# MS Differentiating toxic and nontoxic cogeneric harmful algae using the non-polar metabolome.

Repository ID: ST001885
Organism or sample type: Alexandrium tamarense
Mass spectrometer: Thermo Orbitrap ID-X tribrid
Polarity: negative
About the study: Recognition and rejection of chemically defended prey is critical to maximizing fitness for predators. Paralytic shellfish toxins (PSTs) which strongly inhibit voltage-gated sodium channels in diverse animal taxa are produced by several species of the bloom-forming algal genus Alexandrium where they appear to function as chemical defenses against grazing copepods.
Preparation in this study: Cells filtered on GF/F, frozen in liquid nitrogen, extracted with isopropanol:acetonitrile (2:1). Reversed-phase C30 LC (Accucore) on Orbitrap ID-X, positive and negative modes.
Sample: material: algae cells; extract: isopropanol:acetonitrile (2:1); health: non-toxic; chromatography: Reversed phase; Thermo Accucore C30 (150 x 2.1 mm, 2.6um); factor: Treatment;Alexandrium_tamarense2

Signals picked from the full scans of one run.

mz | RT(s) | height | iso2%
664.479 | 177 | 5.2e5 | -
778.457 | 177 | 4.0e5 | -
609.546 | 177 | 3.2e5 | -
655.413 | 177 | 2.8e5 | -
1047.551 | 177 | 2.7e5 | -
560.398 | 177 | 2.2e5 | -
682.534 | 177 | 2.2e5 | -
577.520 | 177 | 2.0e5 | -
736.618 | 177 | 1.9e5 | -
647.452 | 177 | 1.8e5 | -
569.478 | 177 | 1.7e5 | -
158.975 | 177 | 1.2e6 | -
462.359 | 177 | 5.2e5 | -
547.475 | 177 | 5.1e5 | -
1002.689 | 177 | 3.7e5 | -
853.580 | 177 | 3.6e5 | -
689.500 | 177 | 2.9e5 | -
623.453 | 177 | 2.9e5 | -
711.422 | 177 | 2.4e5 | -
327.233 | 177 | 2.1e5 | -
581.506 | 177 | 2.0e5 | -
1565.963 | 177 | 2.0e5 | -
929.473 | 177 | 1.6e5 | -
577.483 | 178 | 8.3e5 | -
467.448 | 178 | 8.3e5 | -
565.447 | 178 | 6.4e5 | -
497.422 | 178 | 5.3e5 | -
883.483 | 178 | 4.8e5 | -
877.588 | 178 | 3.9e5 | -
525.490 | 178 | 3.3e5 | -
691.479 | 178 | 3.2e5 | -
806.564 | 178 | 2.9e5 | -
485.385 | 178 | 2.0e5 | -
881.575 | 178 | 1.6e5 | -
827.496 | 178 | 6.4e5 | -
705.429 | 178 | 5.4e5 | -
409.369 | 178 | 4.3e5 | -
651.484 | 178 | 3.1e5 | -
1255.671 | 178 | 3.1e5 | -
769.466 | 178 | 1.7e5 | -
696.505 | 179 | 6.9e5 | -
668.511 | 179 | 6.3e5 | -
953.473 | 179 | 5.9e5 | -
814.548 | 179 | 4.3e5 | -
907.483 | 180 | 1.0e6 | -
1609.992 | 180 | 5.2e5 | 41
591.463 | 180 | 1.7e5 | -
843.437 | 180 | 1.7e5 | -
829.467 | 181 | 8.6e5 | 38
564.344 | 181 | 6.5e5 | -
1631.980 | 181 | 6.1e5 | -
618.458 | 181 | 4.7e5 | -
170.833 | 181 | 2.7e5 | -
168.836 | 181 | 2.2e5 | -
897.570 | 181 | 2.0e5 | -
1732.013 | 181 | 6.0e5 | 68
1824.076 | 181 | 3.8e5 | -
940.513 | 181 | 3.0e5 | -
835.501 | 181 | 2.1e5 | -
825.549 | 181 | 1.9e5 | -
589.447 | 181 | 1.8e5 | -
629.455 | 182 | 7.0e5 | 26
851.495 | 182 | 7.0e5 | 20
197.808 | 182 | 5.3e5 | -
613.460 | 182 | 4.5e5 | 36
437.400 | 182 | 1.7e5 | -
539.506 | 182 | 5.6e5 | -
967.665 | 182 | 4.4e5 | 28
741.495 | 182 | 3.3e5 | -
771.485 | 182 | 2.2e5 | -
859.546 | 183 | 2.6e5 | -
447.276 | 183 | 1.9e5 | -
411.384 | 183 | 1.7e5 | -
931.689 | 183 | 4.8e5 | -
846.574 | 183 | 4.6e5 | -
821.493 | 183 | 2.9e5 | -
837.585 | 184 | 2.1e5 | -
764.436 | 184 | 9.2e5 | 30
1093.617 | 184 | 7.3e5 | 27
781.478 | 184 | 6.6e5 | -
802.548 | 184 | 2.4e5 | -
817.502 | 185 | 7.2e5 | -
505.333 | 185 | 3.5e5 | -
1687.092 | 185 | 2.0e5 | -
832.486 | 186 | 9.2e5 | -
704.495 | 186 | 4.9e5 | -
855.595 | 186 | 4.3e5 | -
816.481 | 186 | 3.1e5 | -
498.425 | 186 | 2.4e5 | -
863.662 | 186 | 2.2e5 | -
159.975 | 186 | 2.1e5 | -
499.321 | 186 | 2.0e5 | -
791.511 | 186 | 2.0e5 | -
678.495 | 186 | 2.0e5 | -
641.463 | 186 | 1.8e5 | -
625.541 | 186 | 4.4e5 | -
1543.057 | 186 | 3.8e5 | 60
896.517 | 186 | 2.7e5 | -
605.398 | 186 | 2.3e5 | -
669.567 | 186 | 1.7e5 | -
669.404 | 187 | 7.3e5 | -
858.501 | 187 | 6.5e5 | -
1291.955 | 187 | 2.2e5 | -
790.548 | 187 | 1.2e6 | 18
682.526 | 187 | 7.2e5 | -
788.486 | 187 | 3.8e5 | -
283.265 | 187 | 3.2e5 | -
1673.097 | 187 | 2.6e5 | -
760.454 | 187 | 2.5e5 | -
482.467 | 187 | 2.4e5 | -
795.506 | 187 | 1.9e5 | -
719.453 | 187 | 1.9e5 | -
1305.970 | 187 | 1.8e5 | -
729.516 | 187 | 1.8e5 | -
597.546 | 187 | 1.7e5 | -
511.465 | 188 | 2.6e5 | -
939.531 | 188 | 7.7e5 | -
663.448 | 188 | 4.1e5 | -
669.452 | 188 | 3.9e5 | -
813.483 | 189 | 1.1e6 | -
866.579 | 189 | 1.1e6 | -
593.406 | 189 | 9.9e5 | -
741.471 | 189 | 9.7e5 | -
574.414 | 189 | 5.5e5 | -
662.446 | 189 | 5.4e5 | -
1055.596 | 189 | 4.1e5 | -
840.568 | 189 | 3.5e5 | -
1031.596 | 189 | 3.1e5 | -
729.472 | 189 | 2.8e5 | -
515.425 | 189 | 2.0e5 | -
549.490 | 189 | 1.2e6 | -
481.463 | 189 | 7.1e5 | -
615.463 | 190 | 1.3e6 | -
619.530 | 190 | 7.1e5 | -
521.459 | 190 | 6.3e5 | -
673.468 | 190 | 5.2e5 | -
709.562 | 190 | 4.5e5 | -
749.630 | 190 | 4.3e5 | -
703.456 | 190 | 3.2e5 | -
752.613 | 190 | 3.0e5 | -
719.620 | 190 | 3.0e5 | -
569.506 | 190 | 2.8e5 | -
199.805 | 190 | 2.8e5 | -
553.520 | 190 | 2.7e5 | -
767.604 | 190 | 2.7e5 | -
665.609 | 190 | 2.7e5 | -
675.557 | 190 | 2.6e5 | -
661.541 | 190 | 2.6e5 | -
739.610 | 190 | 2.4e5 | -
647.453 | 190 | 2.4e5 | -
767.550 | 190 | 2.4e5 | -
914.579 | 190 | 2.3e5 | -
805.620 | 190 | 2.3e5 | -
625.468 | 190 | 1.7e5 | -
693.418 | 191 | 1.2e6 | -
621.546 | 191 | 1.2e6 | -
637.541 | 191 | 1.1e6 | -
607.567 | 191 | 1.1e6 | -
411.384 | 191 | 1.1e6 | -
693.567 | 191 | 9.7e5 | -
665.572 | 191 | 9.7e5 | -
649.541 | 191 | 9.2e5 | -
1527.943 | 191 | 9.0e5 | 58
423.385 | 191 | 8.6e5 | -
677.572 | 191 | 8.0e5 | -
641.478 | 191 | 7.7e5 | -
591.499 | 191 | 7.3e5 | -
665.463 | 191 | 6.9e5 | -
511.438 | 191 | 6.0e5 | -
686.477 | 191 | 5.9e5 | 43
735.615 | 191 | 5.7e5 | -
607.494 | 191 | 5.6e5 | -
765.625 | 191 | 5.5e5 | -
831.455 | 191 | 5.2e5 | -
692.421 | 191 | 4.9e5 | -
741.495 | 191 | 4.9e5 | -
705.604 | 191 | 4.5e5 | -
664.479 | 191 | 4.4e5 | -
680.555 | 191 | 4.3e5 | -
552.473 | 191 | 4.2e5 | -
728.459 | 191 | 4.2e5 | -
733.599 | 191 | 3.9e5 | -
425.400 | 191 | 3.7e5 | -
591.535 | 191 | 3.3e5 | -
549.454 | 191 | 3.3e5 | -
805.657 | 191 | 3.3e5 | -
695.619 | 191 | 3.0e5 | -
766.547 | 191 | 2.9e5 | -
634.549 | 191 | 2.8e5 | -
578.487 | 191 | 2.7e5 | -
437.400 | 191 | 2.6e5 | -
955.564 | 191 | 2.6e5 | -
849.646 | 191 | 2.5e5 | -
647.562 | 191 | 2.5e5 | -
689.573 | 191 | 2.4e5 | -
696.586 | 191 | 2.4e5 | -
863.699 | 191 | 2.3e5 | -
173.436 | 191 | 2.3e5 | -
692.555 | 191 | 2.3e5 | -
667.588 | 191 | 2.2e5 | -
